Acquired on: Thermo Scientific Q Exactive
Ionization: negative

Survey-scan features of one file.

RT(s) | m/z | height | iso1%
1032 | 561.976 | 3.6e5 | -
1032 | 480.966 | 3.5e5 | -
1032 | 636.994 | 3.2e5 | -
1032 | 141.955 | 2.8e5 | -
1032 | 884.956 | 2.7e5 | -
1032 | 653.003 | 2.6e5 | -
1032 | 263.146 | 2.4e5 | -
1032 | 223.124 | 1.7e6 | -
1032 | 305.189 | 1.4e6 | -
1032 | 387.264 | 7.9e5 | -
1032 | 222.893 | 6.7e5 | -
1032 | 304.821 | 5.6e5 | -
1032 | 721.958 | 5.3e5 | -
1032 | 768.521 | 4.8e5 | -
1032 | 469.347 | 3.3e5 | -
1032 | 131.071 | 2.5e5 | -
1033 | 658.976 | 1.3e6 | -
1033 | 504.971 | 1.0e6 | -
1033 | 82.003 | 6.2e5 | -
1033 | 595.491 | 3.6e5 | -
1033 | 837.980 | 2.8e5 | -
1033 | 606.970 | 4.4e5 | -
1033 | 451.988 | 4.3e5 | -
1033 | 804.465 | 2.8e5 | -
1033 | 553.960 | 3.7e5 | -
1033 | 802.953 | 3.4e5 | -
1033 | 570.959 | 2.3e5 | -
1034 | 655.959 | 2.4e5 | -
1034 | 586.974 | 1.5e6 | 46
1034 | 553.988 | 1.4e6 | -
1034 | 468.707 | 4.8e5 | -
1034 | 639.956 | 4.4e5 | -
1034 | 142.322 | 3.5e5 | -
1034 | 615.955 | 2.7e5 | -
1034 | 628.977 | 2.6e5 | -
1034 | 722.460 | 2.6e5 | -
1034 | 587.963 | 2.4e5 | -
1034 | 512.986 | 1.3e6 | -
1034 | 386.785 | 1.1e6 | -
1034 | 822.980 | 6.0e5 | -
